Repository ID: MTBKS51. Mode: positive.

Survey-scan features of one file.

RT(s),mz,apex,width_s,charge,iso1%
915,639.552,4.9e1,3,-,-
915,444.352,4.7e1,7,-,-
915,354.935,3.7e1,8,-,-
916,630.586,1.3e2,9,-,-
916,453.424,1.1e2,5,-,-
916,455.438,9.7e1,7,-,-
916,619.593,9.4e1,7,-,-
916,603.566,9.1e1,6,-,-
916,487.394,8.8e1,8,-,-
916,597.608,8.2e1,12,-,-
916,486.407,7.9e1,8,-,-
916,459.364,7.5e1,22,-,-
916,672.645,7.4e1,4,-,-
916,613.540,6.4e1,3,-,-
916,383.221,6.2e1,8,-,-
916,716.693,3.8e1,4,-,-
916,616.572,1.8e2,11,-,-
916,436.390,1.1e2,13,-,-
916,650.658,1.1e2,4,-,-
916,513.415,7.1e1,9,-,-
916,655.566,4.8e1,3,-,-
916,667.572,3.9e1,6,-,-
917,648.638,1.4e2,14,-,-
917,435.365,9.4e1,15,-,-
917,674.642,8.6e1,5,-,-
917,623.619,8.5e1,4,-,-
917,485.385,8.3e1,12,-,-
917,101.511,6.8e1,38,-,-
917,425.382,6.6e1,5,-,-
917,469.459,1.3e2,4,-,-
917,541.448,6.7e1,4,-,-
917,575.108,5.6e1,5,-,-
917,286.909,5.3e1,4,-,-
917,414.404,5.2e1,4,-,-
917,397.349,4.7e1,3,-,-
917,678.251,3.8e1,16,-,-
918,584.504,1.7e2,9,-,-
918,569.197,1.5e2,6,-,-
918,559.138,1.5e2,5,1,51
918,520.140,1.1e2,6,-,-
918,503.439,1.1e2,18,-,-
918,485.490,9.2e1,21,-,-
918,587.520,8.7e1,10,-,-
918,355.072,7.6e1,4,-,-
918,499.401,7.3e1,3,-,-
918,412.389,7.2e1,14,-,-
918,555.465,7.0e1,10,-,-
918,223.071,6.5e1,5,-,-
918,349.267,5.7e1,5,-,-
918,665.670,5.5e1,8,-,-
918,542.462,1.9e2,29,-,-
918,111.525,1.8e2,50,-,-
918,438.397,1.6e2,8,-,-
918,521.142,8.7e1,5,-,-
918,684.634,7.3e1,5,-,-
918,223.068,6.6e1,4,-,-
918,446.378,6.5e1,8,-,-
918,113.970,6.3e1,33,-,-
918,158.973,5.5e1,10,-,-
918,716.547,5.0e1,4,1,59
919,537.155,1.4e2,5,-,-
919,642.575,1.2e2,4,-,-
919,670.610,9.8e1,7,-,-
919,449.379,8.9e1,4,-,-
919,647.627,8.8e1,11,-,-
919,651.664,6.9e1,3,-,-
919,407.341,6.4e1,17,-,-
919,457.350,4.7e1,4,-,-
919,291.260,4.1e1,11,-,-
919,256.914,3.6e1,7,-,-
919,141.000,1.6e2,54,-,-
919,603.553,1.1e2,3,-,-
919,284.916,9.6e1,37,-,-
919,538.151,8.9e1,3,-,-
919,593.277,8.4e1,6,-,-
919,678.673,7.7e1,6,-,-
919,556.588,7.0e1,9,-,-
919,539.149,6.9e1,6,-,-
919,165.996,6.3e1,32,-,-
919,659.628,6.1e1,24,-,-
919,156.997,5.0e1,20,-,-
919,619.436,4.7e1,9,-,-
919,395.347,3.9e1,7,-,-
919,413.383,3.9e1,3,-,-
920,424.379,1.4e2,14,-,-
920,638.650,1.1e2,14,-,-
920,676.663,9.7e1,16,1,63
920,640.565,7.9e1,6,-,-
920,473.378,7.7e1,9,-,-
920,441.426,5.6e1,3,-,-
920,458.476,5.2e1,3,-,-
920,503.112,5.1e1,5,-,-
920,291.254,4.2e1,4,-,-
920,185.994,4.0e1,8,-,-
920,575.528,1.4e2,7,-,-
920,467.440,1.4e2,5,-,-
920,243.889,1.3e2,27,-,-
920,529.440,1.3e2,28,-,-
920,540.446,1.1e2,15,-,-
920,554.454,1.1e2,3,-,-
920,587.531,9.7e1,6,-,-
920,652.663,9.6e1,3,-,-
920,460.389,8.4e1,34,-,-
920,142.996,8.1e1,38,-,-
920,569.475,5.5e1,4,-,-
920,744.578,5.2e1,6,-,-
920,406.345,4.3e1,10,-,-
921,483.472,1.8e2,15,-,-
921,502.439,1.7e2,72,-,-
921,525.517,1.6e2,18,-,-
921,598.525,1.5e2,13,-,-
921,448.389,1.1e2,27,-,-
921,445.341,1.0e2,5,-,-
921,557.478,1.0e2,9,-,-
921,489.420,9.7e1,8,-,-
921,461.385,8.4e1,9,-,-
921,457.452,6.5e1,6,-,-
921,391.288,6.0e1,4,-,-
921,414.411,5.0e1,5,-,-
921,224.996,4.6e1,4,-,-
921,703.522,4.6e1,5,-,-
921,553.429,4.5e1,5,-,-
921,430.440,4.0e1,14,-,-
921,632.610,1.5e2,7,-,-
921,650.641,1.4e2,5,-,-
921,612.557,1.3e2,8,-,-
921,422.373,1.1e2,22,-,-
921,282.282,1.1e2,9,-,-
921,498.398,1.1e2,6,-,-
921,401.289,9.7e1,9,-,-
921,514.526,6.7e1,6,-,-
921,528.547,5.8e1,10,-,-
921,542.574,5.5e1,13,-,-
921,327.272,4.2e1,11,-,-
921,154.980,4.1e1,3,-,-
922,581.577,1.5e2,12,-,-
922,617.570,1.0e2,4,-,-
922,515.426,8.9e1,6,-,-
922,472.389,5.0e1,4,-,-
922,383.344,4.8e1,5,-,-
922,393.330,4.6e1,6,-,-
922,302.898,4.5e1,4,-,-
922,630.594,1.4e2,10,-,-
922,459.363,9.5e1,9,-,-
922,599.518,9.2e1,4,-,-
922,640.574,8.9e1,5,-,-
922,686.650,8.2e1,15,1,59
922,420.359,6.0e1,9,-,-
922,351.276,5.6e1,5,-,-
922,702.690,4.9e1,9,-,-
922,444.350,4.5e1,4,-,-
922,630.450,4.1e1,5,-,-
923,563.537,1.7e2,4,-,-
923,425.377,7.6e1,6,-,-
923,682.611,7.0e1,3,-,-
923,443.445,4.3e1,20,-,-
923,270.285,4.3e1,4,-,-
923,406.339,3.7e1,5,-,-
923,513.514,1.3e2,11,-,-
923,587.521,1.1e2,4,-,-
923,449.381,9.8e1,5,-,-
923,441.420,6.6e1,3,-,-
923,270.283,3.9e1,19,-,-
924,511.504,1.9e2,18,-,-
924,605.579,1.3e2,9,-,-
924,488.421,1.2e2,6,-,-
924,391.301,9.7e1,9,-,-
924,527.434,9.6e1,26,-,-
924,397.342,7.3e1,7,-,-
924,472.482,7.2e1,6,-,-
924,245.886,6.7e1,11,-,-
924,313.912,4.8e1,12,-,-
924,453.786,4.3e1,17,-,-
924,102.093,3.7e1,4,-,-
924,491.436,1.4e2,22,-,-
924,445.334,1.1e2,3,-,-
924,601.540,9.8e1,5,-,-
924,568.472,7.7e1,11,-,-
924,629.567,7.4e1,5,-,-
924,643.589,7.2e1,5,-,-
924,145.960,7.1e1,7,-,-
924,541.443,6.9e1,5,-,-
924,432.361,5.1e1,9,-,-
924,760.561,4.6e1,4,-,-
925,525.523,1.8e2,3,-,-
925,467.432,1.5e2,9,-,-
925,499.506,1.2e2,22,-,-
925,433.352,8.6e1,12,-,-
925,366.322,7.2e1,24,-,-
925,458.472,6.1e1,8,-,-
925,363.282,5.9e1,5,-,-
925,427.396,5.9e1,4,-,-
925,790.576,5.9e1,4,-,-
925,691.672,5.4e1,9,-,-
925,256.918,3.7e1,3,-,-
925,487.386,1.0e2,8,-,-
925,554.455,8.9e1,11,-,-
925,485.391,8.5e1,7,-,-
925,458.371,5.4e1,4,-,-
925,685.628,5.1e1,4,-,-
925,444.457,4.1e1,4,-,-
925,722.642,3.8e1,5,-,-
926,453.416,1.3e2,21,-,-
926,513.523,1.2e2,5,-,-
926,658.503,1.1e2,11,-,-
926,746.562,8.2e1,27,-,-
926,339.275,6.2e1,14,-,-
926,834.563,5.2e1,6,-,-
926,413.379,4.9e1,5,-,-
926,644.474,4.5e1,5,-,-
926,140.998,1.6e2,5,-,-
926,436.383,1.2e2,8,-,-
926,512.418,1.1e2,6,-,-
926,489.413,1.1e2,10,-,-
926,601.550,9.7e1,3,-,-
926,455.432,9.3e1,3,-,-
926,597.605,8.9e1,4,-,-
926,652.668,8.6e1,4,-,-
926,696.633,7.7e1,8,-,-
926,420.355,6.8e1,4,-,-
926,616.458,5.7e1,4,-,-
926,149.031,5.0e1,5,-,-
926,494.803,4.6e1,5,-,-
926,256.269,3.9e1,4,-,-
927,575.535,1.6e2,8,-,-
927,624.638,1.3e2,7,-,-
927,595.594,1.2e2,20,-,-
927,451.398,1.1e2,20,-,-
927,448.384,9.9e1,8,-,-
927,500.517,8.8e1,24,-,-
927,700.664,8.1e1,9,-,-
927,286.913,5.6e1,20,-,-
927,354.300,5.5e1,6,-,-
927,241.892,5.1e1,6,-,-
927,679.689,5.0e1,11,-,-
927,593.578,1.6e2,24,-,-
927,638.648,1.4e2,3,-,-
927,645.610,7.8e1,31,-,-
927,486.403,7.6e1,4,-,-
927,457.458,6.5e1,20,-,-
928,519.470,1.8e2,21,-,-
928,422.376,1.0e2,4,-,-
928,647.621,9.3e1,11,-,-
928,401.294,8.1e1,4,-,-
928,441.424,5.9e1,4,-,-
928,471.370,5.1e1,4,-,-
928,791.577,4.5e1,6,-,-
929,589.545,1.5e2,13,-,-
929,425.384,8.8e1,11,-,-
929,369.313,4.7e1,4,-,-
929,505.455,1.6e2,43,-,-
929,514.441,1.3e2,13,-,-
929,440.420,1.2e2,9,-,-
929,631.594,1.1e2,26,-,-
929,437.384,9.6e1,31,-,-
929,335.284,9.2e1,3,-,-
929,471.472,8.9e1,35,-,-
929,596.500,8.5e1,15,-,-
929,528.552,7.0e1,8,-,-
929,397.352,6.3e1,9,-,-
929,704.699,6.2e1,12,-,-
929,354.294,5.2e1,12,-,-
929,700.542,5.0e1,2,-,-
930,656.599,1.3e2,8,-,-
930,541.555,1.1e2,5,-,-
930,447.363,1.1e2,13,-,-
930,455.438,9.7e1,6,-,-
930,426.405,9.2e1,25,-,-
930,425.376,9.0e1,5,-,-
930,428.422,7.4e1,22,-,-
930,444.451,6.0e1,5,-,-
930,665.675,5.9e1,5,-,-
930,710.633,5.4e1,5,-,-
930,383.342,4.9e1,11,-,-
930,398.379,4.3e1,7,-,-
930,341.924,3.8e1,7,-,-
930,663.464,3.7e1,3,-,-
930,517.450,1.4e2,5,-,-
930,223.993,1.4e2,44,1,24
930,573.519,1.3e2,14,-,-
930,489.419,1.3e2,5,-,-
930,271.279,1.3e2,8,-,-
930,585.502,1.1e2,17,-,-
930,670.612,1.0e2,4,-,-
930,637.638,9.9e1,14,-,-
930,569.580,8.9e1,15,-,-
930,473.376,8.2e1,6,-,-
930,643.580,7.3e1,3,-,-
930,472.483,6.9e1,5,-,-
930,363.285,6.9e1,4,-,-
930,458.365,5.8e1,6,-,-
930,689.675,5.3e1,13,-,-
930,158.967,4.5e1,12,-,-
930,417.325,4.4e1,8,-,-
930,703.682,4.1e1,6,-,-
931,624.632,1.7e2,5,-,-
931,595.594,1.3e2,5,-,-
931,658.627,1.2e2,22,-,-
931,557.476,1.1e2,7,-,-
931,541.449,8.1e1,6,-,-
931,486.505,7.5e1,10,-,-
931,513.402,7.0e1,5,-,-
931,302.898,4.3e1,7,-,-
931,667.687,4.0e1,3,-,-
931,646.621,1.8e2,33,-,-
931,141.965,1.4e2,20,-,-
931,500.414,8.5e1,9,-,-
931,675.653,8.1e1,13,-,-
931,668.606,7.2e1,5,-,-
931,414.399,5.2e1,12,-,-
931,760.565,4.5e1,4,-,-
931,699.647,4.3e1,3,-,-
931,724.489,3.8e1,4,-,-
932,571.489,1.6e2,12,-,-
932,335.281,8.9e1,10,-,-
932,678.685,8.6e1,11,-,-
932,682.616,7.5e1,6,-,-
932,834.576,6.0e1,4,-,-
932,685.621,5.7e1,4,-,-
932,703.539,5.2e1,4,-,-
932,302.906,4.1e1,5,-,-
932,375.280,3.8e1,6,-,-
932,470.366,3.7e1,3,-,-
932,435.370,1.2e2,19,-,-
932,658.506,1.0e2,6,-,-
932,419.337,7.4e1,20,-,-
932,499.394,7.4e1,4,-,-
932,643.589,7.2e1,6,-,-
932,667.572,5.2e1,3,-,-
932,273.173,4.5e1,12,-,-
933,467.434,1.5e2,19,-,-
933,676.660,1.2e2,4,1,53
933,631.599,1.0e2,3,-,-
933,617.580,9.1e1,7,-,-
933,393.318,6.0e1,3,-,-
933,728.680,5.0e1,4,-,-
933,485.492,1.1e2,27,-,-
933,654.596,1.1e2,7,-,-
933,625.636,7.1e1,6,-,-
933,352.304,5.3e1,12,-,-
933,760.578,4.4e1,6,-,-
933,405.316,4.4e1,5,-,-
934,483.469,1.6e2,6,-,-
934,529.444,1.4e2,12,-,-
934,542.563,6.8e1,7,-,-
934,395.345,5.6e1,7,-,-
934,533.363,4.4e1,7,-,-
934,628.576,1.5e2,5,1,63
934,488.424,1.3e2,7,-,-
934,475.399,1.1e2,20,-,-
934,690.673,9.4e1,16,-,-
934,434.371,9.1e1,36,-,-
934,640.566,8.8e1,5,-,-
934,409.357,8.0e1,21,-,-
934,710.652,5.5e1,6,-,-
934,429.322,5.4e1,3,-,-
934,444.351,5.2e1,10,-,-
935,545.487,1.5e2,3,-,-
935,410.357,1.3e2,6,-,-
935,637.629,1.2e2,3,-,-
935,555.565,1.1e2,10,-,-
935,684.626,1.0e2,9,-,-
935,421.349,9.9e1,9,-,-
935,597.511,9.6e1,5,-,-
935,692.684,8.2e1,4,-,-
935,441.355,6.9e1,4,-,-
935,486.397,6.2e1,2,-,-
935,413.376,5.8e1,3,-,-
935,418.345,4.8e1,5,-,-
935,378.320,4.7e1,6,-,-
935,660.492,4.0e1,3,-,-
935,462.407,1.5e2,31,-,-
935,487.392,1.2e2,3,-,-
935,631.584,1.0e2,6,-,-
935,678.674,9.8e1,8,-,-
935,446.365,8.7e1,20,-,-
935,708.635,6.6e1,4,-,-
935,609.487,4.3e1,6,-,-
936,469.454,1.4e2,45,-,-
936,513.518,1.4e2,27,-,-
936,514.535,1.0e2,18,-,-
936,691.667,6.8e1,6,-,-
936,377.308,6.5e1,14,-,-
936,393.322,5.8e1,5,-,-
936,429.330,5.8e1,3,-,-
936,286.906,4.2e1,5,-,-
936,450.410,1.4e2,9,-,-
936,282.283,1.1e2,14,-,-
936,499.507,1.1e2,6,-,-
936,690.685,8.8e1,3,-,-
936,702.682,8.1e1,19,1,66
936,398.367,5.9e1,4,-,-
936,245.882,5.0e1,4,-,-
936,113.969,4.8e1,19,-,-
936,313.243,4.4e1,5,-,-
937,626.564,1.5e2,17,-,-
937,441.419,6.7e1,3,-,-
937,357.261,6.7e1,6,-,-
937,474.403,1.1e2,10,-,-
937,473.380,1.0e2,5,-,-
